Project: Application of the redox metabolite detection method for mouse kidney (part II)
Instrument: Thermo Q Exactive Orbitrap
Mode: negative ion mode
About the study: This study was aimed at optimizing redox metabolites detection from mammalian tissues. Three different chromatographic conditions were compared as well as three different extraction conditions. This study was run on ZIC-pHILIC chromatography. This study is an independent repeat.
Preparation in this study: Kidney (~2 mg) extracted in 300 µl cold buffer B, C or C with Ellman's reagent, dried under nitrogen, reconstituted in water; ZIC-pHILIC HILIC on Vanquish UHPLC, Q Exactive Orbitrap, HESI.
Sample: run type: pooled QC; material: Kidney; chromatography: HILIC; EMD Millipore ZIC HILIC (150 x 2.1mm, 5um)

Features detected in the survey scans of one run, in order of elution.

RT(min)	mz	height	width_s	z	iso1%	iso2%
15.08	182.010	4.7e4	24	-	-	-
15.11	140.966	1.0e5	277	-	-	-
15.11	212.879	6.3e4	49	-	-	-
15.11	164.939	5.3e4	16	-	-	-
15.11	127.040	4.5e4	24	-	-	-
15.13	290.945	9.4e4	6	-	-	-
15.13	96.977	1.5e5	13	-	-	-
15.13	296.883	8.2e4	12	1	18	-
15.13	161.009	5.0e4	10	-	-	-
15.16	162.960	1.7e5	335	-	-	-
15.16	116.924	7.1e4	10	-	-	-
15.16	134.895	6.9e4	16	-	-	-
15.16	194.897	6.1e4	13	-	-	-
15.18	122.968	5.3e5	28	-	-	-
15.18	118.927	3.4e5	141	-	-	-
15.18	394.966	9.0e4	6	-	-	-
15.18	116.924	8.8e4	9	-	-	-
15.18	315.894	6.5e4	7	-	-	-
15.18	116.933	5.9e4	16	-	-	-
15.21	105.936	1.2e5	157	-	-	-
15.21	256.890	9.7e4	58	-	-	-
15.21	99.926	9.5e4	69	-	-	-
15.21	428.839	4.8e4	11	-	-	-
15.23	96.977	1.7e5	39	-	-	-
15.23	394.851	6.7e4	26	-	-	-
15.23	317.890	6.2e4	6	-	-	-
15.23	160.936	4.9e4	31	-	-	-
15.26	94.993	3.7e5	22	-	-	-
15.26	119.050	5.3e4	193	-	-	-
15.26	188.955	5.0e4	25	-	-	-
15.26	137.036	5.0e4	40	-	-	-
15.26	185.118	4.7e4	13	-	-	-
15.28	351.861	6.5e4	52	-	-	-
15.28	163.062	5.9e4	12	-	-	-
15.28	169.124	5.7e4	6	-	-	-
15.31	102.056	5.6e4	7	-	-	-
15.33	116.933	7.4e4	33	-	-	-
15.33	239.871	5.8e4	16	-	-	-
15.33	280.873	4.8e4	3	-	-	-
15.33	400.869	4.7e4	27	-	-	-
15.36	157.051	4.5e4	9	-	-	-
15.38	91.040	6.3e4	126	-	-	-
15.38	169.087	5.9e4	10	-	-	-
15.38	182.009	4.6e4	12	-	-	-
15.41	161.009	5.1e4	157	-	-	-
15.41	166.023	4.6e4	46	-	-	-
15.46	172.886	5.9e4	34	-	-	-
15.46	145.123	4.6e4	54	-	-	-
15.48	156.921	1.2e5	124	-	-	-
15.48	127.076	5.5e4	21	-	-	-
15.48	113.061	4.9e4	72	-	-	-
15.51	194.897	5.1e4	7	-	-	-
15.56	135.045	6.4e4	46	-	-	-
15.56	107.934	5.9e4	145	-	-	-
15.58	91.022	4.3e5	9	-	-	-
15.61	288.887	6.6e4	7	-	-	-
15.61	169.087	5.3e4	9	-	-	-
15.61	160.949	4.7e4	18	-	-	-
15.63	279.233	4.7e4	4	-	-	-
15.63	94.993	4.2e5	12	-	-	-
15.63	166.054	1.4e5	42	-	-	-
15.63	145.014	4.7e4	25	-	-	-
15.71	122.033	6.1e4	16	-	-	-
15.71	198.004	4.9e4	19	-	-	-
15.73	91.022	4.4e5	45	-	-	-
15.73	239.060	5.3e4	4	-	-	-
15.78	262.908	2.4e5	287	-	-	-
15.78	116.924	7.2e4	33	-	-	-
15.78	116.933	6.3e4	18	-	-	-
15.78	450.819	4.8e4	4	-	-	-
15.78	194.896	4.6e4	9	-	-	-
15.81	135.030	9.1e4	88	-	-	-
15.86	74.993	8.3e4	7	-	-	-
15.86	149.097	5.7e4	30	-	-	-
15.86	156.955	4.5e4	9	-	-	-
15.88	235.121	5.8e4	6	-	-	-
15.96	127.076	5.0e4	81	-	-	-
15.98	394.965	7.6e4	4	1	18	-
15.98	154.960	8.7e4	58	-	-	-
16.06	116.924	6.4e4	7	-	-	-
16.06	351.861	5.8e4	16	-	-	-
16.06	239.060	4.9e4	3	-	-	-
16.06	194.896	4.8e4	9	-	-	-
16.08	96.977	1.5e5	18	-	-	-
16.18	74.994	8.1e4	153	-	-	-
16.18	236.870	6.1e4	10	-	-	-
16.18	176.895	4.9e4	40	-	-	-
16.18	188.954	4.5e4	40	-	-	-
16.21	166.054	1.5e5	190	-	-	-
16.23	122.968	5.2e5	52	-	-	-
16.23	154.947	1.2e5	10	-	-	-
16.23	116.924	6.4e4	19	-	-	-
16.23	96.985	4.9e4	63	-	-	-
16.23	194.897	4.8e4	7	-	-	-
16.28	140.978	2.5e5	108	-	-	-
16.31	170.028	5.6e4	10	-	-	-
16.31	182.010	5.1e4	37	-	-	-
16.38	121.029	3.7e5	22	-	-	-
16.40	138.942	9.9e4	346	-	-	-
16.40	172.917	5.8e4	22	-	-	-
16.40	156.955	4.8e4	78	-	-	-
16.53	76.970	3.1e5	84	-	-	-
16.53	96.977	1.5e5	42	-	-	-
16.53	115.004	4.9e4	28	-	-	-
16.53	116.933	4.9e4	12	-	-	-
16.60	175.025	4.3e5	6	-	-	-
16.60	154.947	1.5e5	52	-	-	-
16.60	290.945	1.4e5	3	-	-	-
16.60	169.087	5.6e4	40	-	-	-
16.60	141.092	5.2e4	13	-	-	-
16.63	290.894	7.6e4	13	-	-	-
16.68	121.041	5.1e4	54	-	-	-
16.70	94.993	5.2e5	16	-	-	-
16.75	169.087	5.2e4	13	-	-	-
16.78	408.900	4.6e4	11	-	-	-
16.80	394.966	4.3e5	30	1	18	9
16.80	223.028	4.8e4	4	-	-	-
16.83	416.842	4.7e4	4	-	-	-
16.85	118.041	6.4e4	43	-	-	-
16.85	150.938	4.8e4	57	-	-	-
16.90	116.924	4.6e4	15	-	-	-
16.93	135.945	8.3e4	36	-	-	-
16.93	146.025	4.6e4	55	-	-	-
17.00	99.926	5.8e4	39	-	-	-
17.00	131.071	4.6e4	9	-	-	-
17.03	91.022	4.8e5	55	-	-	-
17.03	73.029	2.1e5	147	-	-	-
17.03	135.045	6.4e4	73	-	-	-
17.03	113.061	5.5e4	15	-	-	-
17.08	122.968	4.4e5	7	-	-	-
17.08	200.957	4.7e4	34	-	-	-
17.10	134.973	6.0e4	54	-	-	-
17.10	112.999	4.8e4	22	-	-	-
17.15	96.977	1.5e5	27	-	-	-
17.18	354.879	1.7e5	193	-	-	-
17.23	99.926	5.2e4	42	-	-	-
17.23	166.023	4.8e4	46	-	-	-
17.28	122.033	5.6e4	30	-	-	-
17.30	336.868	9.6e4	49	-	-	-
17.30	392.864	7.5e4	31	-	-	-
17.30	407.902	6.5e4	81	-	-	-
17.30	150.938	5.0e4	51	-	-	-
17.33	315.885	4.9e4	18	-	-	-
17.33	164.939	4.6e4	51	-	-	-
17.40	312.915	6.1e4	3	-	-	-
17.48	348.862	4.7e4	6	-	-	-
17.48	154.015	4.5e4	19	-	-	-
17.58	169.087	6.3e4	25	-	-	-
17.60	90.971	5.3e5	6	-	-	-
17.65	328.925	5.0e5	211	-	-	-
17.68	156.908	2.0e5	45	-	-	-
17.68	160.950	4.5e4	21	-	-	-
17.73	160.910	7.6e4	39	-	-	-
17.75	120.972	2.8e5	100	-	-	-
17.75	414.846	7.7e4	6	-	-	-
17.75	158.909	6.0e4	33	-	-	-
17.80	121.041	5.4e4	37	-	-	-
17.83	154.947	1.0e5	75	-	-	-
17.85	96.977	1.4e5	70	-	-	-
17.90	169.087	6.2e4	36	-	-	-
17.90	168.961	5.9e4	127	-	-	-
17.98	122.968	4.3e5	21	-	-	-
17.98	406.903	2.5e5	204	-	-	-
18.00	254.919	3.2e5	160	-	-	-
18.00	154.960	1.5e5	190	-	-	-
18.00	252.944	5.9e4	6	-	-	-
18.00	74.991	5.4e4	19	-	-	-
18.00	182.010	4.9e4	70	-	-	-
18.03	120.972	2.7e5	37	-	-	-
18.03	332.897	9.0e4	141	-	-	-
18.03	330.922	6.3e4	24	-	-	-
18.05	288.895	4.8e4	31	-	-	-
18.08	314.886	2.6e5	212	-	-	-
18.08	329.925	8.4e4	151	-	-	-
18.08	105.019	7.5e4	15	-	-	-
18.10	76.970	2.8e5	130	-	-	-
18.13	250.948	4.9e5	216	-	-	-
18.13	388.854	5.5e4	4	-	-	-
18.15	109.041	9.0e4	6	-	-	-
18.18	313.931	4.5e4	22	-	-	-
18.28	99.926	5.6e4	54	-	-	-
18.33	172.970	4.0e5	216	-	-	-
18.33	235.954	6.1e4	53	-	-	-
18.35	251.947	7.3e4	14	-	-	-
18.35	127.077	4.8e4	51	-	-	-
18.38	122.968	4.6e5	19	-	-	-
18.43	288.887	5.8e4	10	-	-	-
18.45	90.971	5.3e5	17	-	-	-
18.45	328.888	5.3e4	15	-	-	-
18.60	156.943	4.8e5	58	-	-	-
18.60	117.929	4.6e5	42	-	-	-
18.65	410.837	5.5e4	15	-	-	-
18.70	129.019	1.3e5	25	-	-	-
18.73	255.919	5.0e4	28	-	-	-
18.78	154.947	7.4e4	42	-	-	-
18.80	96.977	1.4e5	19	-	-	-
18.85	194.952	2.0e5	112	-	-	-
18.85	176.942	5.3e4	36	-	-	-
18.88	376.861	1.6e5	88	-	-	-
18.88	169.087	4.8e4	10	-	-	-
18.90	294.912	1.3e5	96	-	-	-
18.90	135.945	6.6e4	100	-	-	-
18.93	74.994	7.2e4	63	-	-	-
18.93	235.954	5.0e4	25	-	-	-
18.93	112.999	4.8e4	36	-	-	-
18.98	246.930	9.6e4	63	-	-	-
19.00	120.972	3.0e5	36	-	-	-
19.03	316.893	9.5e4	62	-	-	-
19.08	90.971	4.5e5	9	-	-	-
19.08	460.843	5.5e4	21	-	-	-
19.13	276.901	8.0e4	67	-	-	-
19.18	482.825	6.2e4	21	-	-	-
19.18	299.888	5.9e4	7	-	-	-
19.18	342.873	5.1e4	17	-	-	-
19.18	169.087	5.1e4	16	-	-	-
19.20	335.882	5.5e4	3	-	-	-
19.23	244.906	1.3e5	52	-	-	-
19.23	234.945	1.3e5	33	-	-	-
19.23	429.839	6.7e4	3	-	-	-
19.23	368.871	6.0e4	22	-	-	-
19.23	343.871	5.7e4	3	-	-	-
19.23	396.852	4.5e4	6	-	-	-
19.25	146.966	2.7e5	54	-	-	-
19.25	288.887	7.1e4	19	-	-	-
19.25	352.894	5.6e4	16	-	-	-
19.28	144.975	3.9e5	15	-	-	-
19.28	394.851	1.8e5	28	-	-	-
19.28	350.870	1.2e5	24	-	-	-
19.28	300.917	9.4e4	17	-	-	-
19.28	318.889	5.8e4	18	-	-	-
19.30	388.865	8.6e4	10	-	-	-
19.30	448.837	6.3e4	20	-	-	-
19.30	91.040	5.6e4	66	-	-	-
19.30	121.041	5.2e4	10	-	-	-
19.30	527.814	4.8e4	13	-	-	-
19.32	328.879	2.2e5	55	-	-	-
19.33	355.880	8.8e4	4	2	40	-
19.33	514.825	5.2e4	3	-	-	-
19.33	157.051	5.0e4	12	-	-	-
19.35	338.885	1.2e5	15	2	26	-
19.35	258.909	7.2e4	13	-	-	-
19.35	382.866	7.1e4	9	-	-	-
19.35	154.015	5.1e4	31	-	-	-
19.35	127.076	4.8e4	45	-	-	-
19.35	389.871	4.7e4	6	-	-	-
19.35	119.050	4.7e4	18	-	-	-
19.35	322.893	4.6e4	4	-	-	-
19.37	303.903	6.2e4	4	-	-	-
19.38	311.891	1.8e5	32	-	-	-
19.38	306.922	1.5e5	49	-	-	-
19.38	434.843	1.5e5	21	1	18	24
19.38	166.054	1.0e5	9	-	-	-
19.38	371.871	7.4e4	13	-	-	-
19.38	112.986	6.2e4	55	-	-	-
19.38	340.909	5.4e4	13	-	-	-
19.38	272.922	5.3e4	13	-	-	-
19.40	488.829	5.1e4	13	-	-	-
19.40	344.877	1.9e5	45	-	-	-
19.40	417.855	1.7e5	40	-	-	-
19.40	441.847	8.9e4	8	1	38	-
19.40	606.780	5.2e4	24	-	-	-
19.43	129.019	1.1e5	31	-	-	-
19.43	438.865	1.1e5	39	-	-	-
19.43	477.835	8.6e4	6	-	-	-
19.43	246.942	6.3e4	6	-	-	-
19.43	350.892	6.1e4	19	-	-	-
19.43	161.009	6.1e4	36	-	-	-
19.45	121.029	4.4e5	226	-	-	-
19.45	118.927	1.1e5	18	-	-	-
19.45	406.881	6.0e4	21	-	-	-
19.48	450.842	1.6e5	39	-	-	-
19.48	500.815	9.1e4	21	-	-	-
19.48	391.867	8.3e4	7	-	-	-
19.48	530.815	7.1e4	4	2	38	-
19.48	146.025	5.5e4	10	-	-	-
19.48	646.787	4.6e4	7	-	-	-
19.50	185.082	6.6e4	37	-	-	-
19.50	587.798	5.6e4	12	-	-	-
19.50	444.849	5.3e4	13	-	-	-
19.50	102.056	5.1e4	18	-	-	-
19.53	364.874	2.2e5	42	-	-	-
19.53	200.957	2.0e5	67	-	-	-
19.53	609.791	1.2e5	24	-	-	-
19.53	825.732	9.2e4	27	-	-	-
19.53	735.752	6.9e4	13	-	-	-
19.53	452.853	6.5e4	7	-	-	-
19.53	331.894	6.4e4	3	-	-	-
19.53	507.836	6.2e4	27	-	-	-
19.53	160.965	6.2e4	36	-	-	-
19.53	495.835	5.0e4	13	-	-	-
19.53	924.676	4.6e4	16	-	-	-
19.55	115.076	5.0e5	417	-	-	-
19.55	291.895	2.4e5	23	-	-	-
19.55	556.807	1.2e5	34	-	-	-
19.55	768.739	7.7e4	9	-	-	-
19.55	366.885	7.6e4	18	-	-	-
19.55	560.317	7.4e4	15	-	-	-
19.55	171.066	7.2e4	6	-	-	-
19.55	320.903	6.7e4	3	-	-	-
19.55	580.815	5.8e4	9	-	-	-
19.55	555.811	5.1e4	15	-	-	-
19.55	686.281	5.0e4	27	-	-	-
19.55	156.908	5.0e4	6	-	-	-
19.55	119.050	4.9e4	6	-	-	-
19.55	692.769	4.8e4	4	-	-	-
19.55	540.820	4.7e4	10	-	-	-
19.55	122.033	4.6e4	6	-	-	-
19.58	559.815	3.3e5	30	1	12	-
19.58	503.823	1.0e5	36	-	-	-
19.58	478.858	9.9e4	43	-	-	-
19.58	295.907	7.0e4	31	-	-	-
19.58	715.756	5.5e4	6	-	-	-
19.58	669.768	4.9e4	3	-	-	-
19.58	134.973	4.7e4	10	-	-	-
19.60	629.787	8.8e4	27	-	-	-
19.60	332.901	5.0e4	22	-	-	-
19.60	771.748	1.8e5	25	-	-	-
19.60	983.676	1.1e5	6	-	-	-
19.60	229.935	9.6e4	9	-	-	-
19.60	662.772	8.8e4	33	-	-	-
19.60	416.864	5.6e4	4	-	-	-
19.60	600.796	5.1e4	4	-	-	-
19.60	74.993	4.6e4	7	-	-	-
19.60	497.830	4.5e4	4	-	-	-
19.63	96.977	1.5e5	90	-	-	-
19.63	401.370	1.4e5	17	-	-	-
19.63	436.860	7.1e4	4	-	-	-
19.63	441.864	6.1e4	33	-	-	-
19.63	124.972	5.4e4	21	-	-	-
19.63	171.960	5.3e4	10	-	-	-
19.63	515.831	4.8e4	12	-	-	-
19.65	348.388	1.4e5	30	-	-	-
19.65	372.894	1.4e5	42	-	-	-
19.65	970.687	1.2e5	27	-	-	-
19.65	166.054	1.1e5	28	-	-	-
19.65	666.782	6.9e4	3	-	-	-
19.65	489.841	5.9e4	4	-	-	-
19.65	434.856	5.0e4	4	-	-	-
19.65	190.944	4.9e4	24	-	-	-
19.68	91.022	4.9e5	193	-	-	-
19.68	685.778	2.9e5	27	1	16	-
19.68	877.713	1.3e5	21	-	-	-
19.68	613.802	1.1e5	25	-	-	-
19.68	715.756	7.7e4	21	-	-	-
19.68	931.696	7.6e4	7	-	-	-
19.68	412.886	7.6e4	23	-	-	-
19.68	409.867	7.3e4	6	-	-	-
19.68	403.875	7.0e4	10	-	-	-
19.68	258.909	6.3e4	7	-	-	-
19.68	644.788	5.7e4	6	-	-	-
19.68	112.999	5.4e4	12	-	-	-
19.68	540.821	5.1e4	6	-	-	-
19.68	351.890	5.0e4	4	-	-	-
19.68	88.040	5.0e4	33	-	-	-
19.68	180.958	5.0e4	10	-	-	-
19.68	85.012	4.9e4	7	-	-	-
19.68	719.767	4.9e4	9	-	-	-
19.68	331.894	4.5e4	6	-	-	-
19.70	386.881	1.5e5	12	-	-	-
19.70	333.899	1.2e5	31	-	-	-
19.70	272.922	9.5e4	6	-	-	-
19.70	613.300	8.9e4	18	-	-	-
19.70	373.885	6.3e4	24	-	-	-
19.70	864.722	6.3e4	19	-	-	-
19.70	692.769	6.2e4	7	-	-	-
19.70	601.800	6.0e4	9	-	-	-
19.70	924.678	5.2e4	7	-	-	-
19.73	546.824	5.1e5	36	-	-	-
19.73	120.972	4.9e5	81	-	-	-
19.73	718.764	4.6e5	31	-	-	-
19.73	96.988	1.8e5	37	-	-	-
19.73	844.727	1.6e5	25	-	-	-
19.73	897.708	1.4e5	24	-	-	-
19.73	523.820	1.4e5	15	1	19	-
19.73	419.867	1.2e5	4	-	-	-
19.73	439.863	1.1e5	12	-	-	-
19.73	384.876	9.2e4	36	-	-	-
19.73	735.752	8.7e4	7	-	-	-
19.73	652.791	7.8e4	30	-	-	-
19.73	348.888	7.8e4	25	-	-	-
19.73	684.782	7.2e4	5	-	-	-
19.73	802.742	6.7e4	12	-	-	-
19.73	178.975	6.3e4	27	-	-	-
19.73	841.719	6.3e4	24	-	-	-
19.73	336.900	5.5e4	31	-	-	-
19.73	739.262	5.3e4	16	-	-	-
19.73	518.850	4.8e4	10	-	-	-
19.75	665.780	3.4e5	27	-	-	-
19.75	632.795	3.7e5	27	-	-	-
19.75	791.744	1.6e5	28	-	-	-
19.75	368.884	8.5e4	28	-	-	-
19.75	336.889	7.6e4	15	-	-	-
19.75	456.857	7.0e4	3	-	-	-
19.75	424.853	7.0e4	10	-	-	-
19.75	399.871	6.7e4	7	-	-	-
19.75	779.734	6.2e4	6	-	-	-
19.75	621.798	5.1e4	9	-	-	-
19.78	453.850	1.5e5	15	-	-	-
19.78	505.835	1.2e5	6	-	-	-
19.78	576.803	1.1e5	16	-	-	-
